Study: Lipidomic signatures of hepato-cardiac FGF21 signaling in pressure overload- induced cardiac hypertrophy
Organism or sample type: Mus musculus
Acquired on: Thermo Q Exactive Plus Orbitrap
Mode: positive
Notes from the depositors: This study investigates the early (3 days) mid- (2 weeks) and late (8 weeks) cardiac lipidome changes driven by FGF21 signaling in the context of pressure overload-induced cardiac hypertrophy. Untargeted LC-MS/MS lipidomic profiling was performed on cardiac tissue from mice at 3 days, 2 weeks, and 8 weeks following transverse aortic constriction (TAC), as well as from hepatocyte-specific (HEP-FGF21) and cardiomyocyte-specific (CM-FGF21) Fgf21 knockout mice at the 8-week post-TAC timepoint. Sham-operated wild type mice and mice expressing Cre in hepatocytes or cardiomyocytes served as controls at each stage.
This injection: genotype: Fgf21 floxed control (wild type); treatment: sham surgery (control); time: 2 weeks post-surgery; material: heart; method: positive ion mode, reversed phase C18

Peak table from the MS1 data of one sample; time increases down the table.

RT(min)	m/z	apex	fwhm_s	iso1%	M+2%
1.34	622.3710	2.4e5	7	-	-
1.34	575.6206	1.8e5	11	40	-
1.34	500.3573	1.6e5	5	-	-
1.34	575.3701	1.5e5	7	107	-
1.34	273.2280	1.3e5	64	-	-
1.34	766.8247	1.3e5	7	133	-
1.34	705.7703	1.1e5	5	125	-
1.34	446.3834	9.6e4	5	-	-
1.34	1150.2351	8.4e4	7	-	-
1.34	384.3103	7.5e4	17	-	-
1.37	424.3632	1.3e6	5	25	-
1.37	608.3924	9.6e5	5	31	22
1.37	336.3253	8.5e5	5	24	-
1.37	399.3942	4.7e5	5	-	-
1.37	403.2838	3.2e5	5	-	-
1.37	452.3941	3.2e5	5	-	-
1.37	570.4574	3.1e5	9	29	-
1.37	270.3150	2.8e5	7	-	-
1.37	413.4099	2.2e5	5	-	-
1.37	398.3739	1.8e5	5	-	-
1.37	355.2882	9.4e4	83	-	-
1.37	466.4100	7.9e4	17	-	-
1.38	480.3083	1.3e6	6	24	-
1.38	540.3659	4.7e5	6	-	-
1.38	425.2660	4.0e5	6	29	-
1.38	380.3364	3.8e5	7	-	-
1.38	428.3726	3.2e5	5	-	-
1.38	420.3106	1.9e5	7	-	-
1.38	646.4076	1.7e5	7	-	-
1.38	422.3837	9.6e4	15	-	-
1.38	622.4075	8.4e4	10	-	-
1.41	352.3207	1.1e6	5	21	-
1.41	564.3659	9.2e5	5	32	28
1.41	439.4253	4.7e5	7	27	-
1.41	526.4311	3.1e5	9	31	-
1.41	397.3783	2.9e5	5	-	-
1.41	410.3736	2.6e5	5	-	-
1.41	408.3678	2.4e5	7	-	-
1.41	453.4409	2.0e5	5	-	-
1.41	470.3837	2.0e5	7	-	-
1.41	411.3939	1.3e5	5	-	-
1.41	658.4073	1.2e5	7	-	-
1.45	368.3512	1.6e6	6	23	-
1.45	654.3319	1.5e6	6	-	-
1.45	724.4099	1.3e6	6	-	-
1.45	452.3730	1.3e6	7	32	-
1.45	480.3443	1.2e6	6	27	-
1.45	637.3051	9.0e5	6	-	-
1.45	336.3101	1.8e5	7	-	-
1.45	364.3404	1.6e5	6	-	-
1.45	300.2891	9.9e4	5	-	-
1.45	289.2731	8.5e4	8	-	-
1.45	666.4339	7.9e4	5	-	-
1.46	482.4048	3.1e5	9	25	-
1.48	520.3400	7.0e5	5	28	25
1.48	195.1227	1.7e5	18	-	-
1.48	521.3846	8.8e4	4	-	-
1.49	482.3605	1.1e6	6	25	3
1.49	412.3784	9.2e5	4	25	-
1.49	746.5049	1.2e5	5	46	-
1.49	499.3717	9.2e4	4	-	-
1.49	532.3376	8.7e4	4	-	-
1.49	275.2578	7.7e4	3	-	-
1.51	414.3575	3.1e5	14	24	-
1.51	438.3788	2.7e5	13	23	-
1.51	486.3943	1.8e5	4	-	-
1.51	420.3318	1.2e5	3	-	-
1.51	460.2796	1.2e5	4	-	-
1.51	506.3607	1.2e5	5	-	-
1.51	323.2401	1.1e5	4	-	-
1.51	388.3418	1.1e5	5	-	-
1.51	448.3631	7.3e4	3	-	-
1.52	438.2978	1.9e6	5	23	-
1.53	286.3101	2.5e5	8	16	-
1.53	356.3521	2.2e5	5	24	-
1.53	477.3588	1.1e5	4	53	-
1.53	427.2819	8.5e4	4	-	-
1.55	708.9537	4.1e5	6	80	-
1.55	702.4793	1.7e5	5	43	-
1.55	394.3526	1.5e5	11	-	-
1.55	439.2368	1.4e5	3	-	-
1.55	455.3454	1.2e5	4	44	-
1.55	423.2592	9.5e4	3	-	-
1.55	377.2660	9.3e4	3	-	-
1.55	892.6573	7.9e4	4	-	-
1.56	476.3141	3.6e5	5	27	36
1.56	508.3765	1.8e5	6	26	-
1.56	504.3448	7.9e4	6	-	-
1.57	848.6310	1.4e5	4	43	-
1.57	468.3088	1.2e5	5	-	-
1.57	440.3136	7.5e4	4	-	-
1.59	464.3137	7.4e5	6	26	-
1.60	804.6048	2.1e5	4	42	-
1.61	658.4529	2.1e5	5	35	-
1.61	650.4395	1.3e5	8	45	-
1.61	473.2646	1.1e5	29	32	-
1.61	354.3364	1.1e5	8	-	-
1.61	378.3574	7.4e4	29	-	-
1.61	440.3731	7.4e4	23	-	-
1.63	388.3936	8.1e5	6	26	-
1.63	664.4191	1.2e5	5	33	-
1.63	686.4394	8.5e4	4	-	-
1.65	760.5785	3.0e5	5	42	-
1.65	710.4432	1.9e5	7	138	-
1.65	533.3348	1.1e5	7	-	-
1.66	432.2875	1.6e5	5	25	33
1.66	533.0840	8.2e4	6	82	-
1.67	716.5523	4.0e5	4	40	-
1.69	614.4268	2.1e5	5	37	-
1.70	624.3872	7.4e4	7	-	-
1.71	672.5260	5.2e5	5	36	-
1.71	300.2894	3.9e5	4	18	-
1.71	382.3677	1.5e5	4	-	-
1.71	704.4496	8.3e4	5	37	-
1.72	358.3675	3.2e5	5	23	-
1.74	312.3618	3.7e5	5	21	-
1.74	427.3892	1.0e5	5	-	-
1.75	628.4988	6.1e5	4	34	-
1.77	608.3913	7.5e5	7	32	7
1.77	696.4436	1.9e5	5	39	51
1.77	450.3776	1.5e5	5	-	-
1.77	427.3021	1.5e5	5	-	-
1.77	570.3994	1.4e5	6	-	-
1.77	387.3094	1.4e5	5	-	-
1.77	730.5668	1.0e5	4	-	-
1.77	637.3392	8.7e4	5	-	-
1.77	554.3333	8.4e4	4	-	-
1.77	623.2864	8.3e4	5	-	-
1.78	582.4229	1.8e6	5	31	-
1.78	1047.7331	1.6e6	4	57	18
1.78	388.3927	1.1e6	6	27	-
1.78	562.3257	9.6e5	6	26	8
1.78	1069.7150	9.1e5	4	57	-
1.78	584.4718	6.8e5	5	33	-
1.78	608.3222	4.4e5	6	24	-
1.78	543.3430	3.3e5	5	51	-
1.78	627.4694	3.2e5	4	27	-
1.78	627.2926	2.7e5	7	31	-
1.78	184.0729	2.2e5	4	-	-
1.78	506.3603	2.2e5	5	-	-
1.78	552.8290	2.1e5	4	62	-
1.78	592.3441	2.1e5	6	40	-
1.78	535.3535	1.8e5	4	62	-
1.78	617.2639	1.6e5	6	-	-
1.78	626.2947	1.6e5	6	-	-
1.78	568.4078	1.5e5	4	-	-
1.78	614.3397	1.5e5	7	34	-
1.78	657.4796	1.4e5	4	-	-
1.78	805.0251	1.3e5	4	53	-
1.78	649.2743	1.3e5	6	-	-
1.78	552.3294	1.2e5	4	-	-
1.78	1198.5860	8.9e4	4	62	77
1.78	634.4064	7.7e4	5	-	-
1.78	426.3936	7.2e4	8	-	-
1.80	287.2361	3.1e5	7	17	-
1.80	326.3045	2.7e5	5	-	-
1.80	622.4070	1.7e5	9	40	-
1.80	631.3297	9.2e4	8	-	-
1.82	164.1433	4.7e5	215	-	-
1.82	369.3832	1.7e5	4	-	-
1.84	540.4459	8.0e5	5	29	-
1.84	550.3859	5.4e5	5	31	-
1.84	354.3359	2.6e5	7	25	-
1.84	399.3939	1.5e5	7	-	-
1.84	336.3252	1.3e5	7	-	-
1.84	269.2258	1.3e5	4	-	-
1.84	723.5301	1.2e5	4	-	-
1.84	362.2681	1.1e5	7	-	-
1.84	686.5407	1.0e5	4	-	-
1.84	441.4407	1.0e5	4	-	-
1.84	916.6559	9.4e4	4	-	-
1.84	413.4095	7.7e4	4	-	-
1.84	398.3735	7.5e4	4	-	-
1.85	767.5563	3.6e5	5	50	-
1.85	582.2068	2.9e5	5	-	-
1.85	371.1006	2.3e5	5	-	-
1.85	384.2815	1.7e5	4	-	-
1.85	566.3453	1.6e5	15	36	-
1.85	412.3891	1.2e5	7	-	-
1.85	256.2629	1.1e5	9	-	-
1.85	648.4230	7.4e4	4	-	-
1.87	454.3887	1.9e6	5	29	4
1.87	430.3884	1.8e6	4	28	-
1.87	554.1755	4.3e5	5	40	-
1.87	872.6304	1.3e5	4	62	-
1.87	642.5150	1.3e5	5	-	-
1.87	464.3133	1.1e5	6	-	-
1.89	400.3782	7.1e5	5	24	-
1.89	496.4205	6.1e5	5	30	-
1.89	504.3060	5.8e5	5	24	-
1.89	440.4094	5.4e5	5	26	-
1.89	386.1646	3.6e5	5	-	-
1.89	385.1667	1.7e5	5	-	-
1.89	367.1940	1.7e5	5	-	-
1.89	526.2873	1.7e5	5	-	-
1.89	435.1815	1.4e5	5	-	-
1.89	261.2281	1.0e5	22	-	-
1.89	472.3996	9.7e4	9	-	-
1.89	660.4228	8.3e4	8	-	-
1.89	206.1022	7.0e4	276	-	-
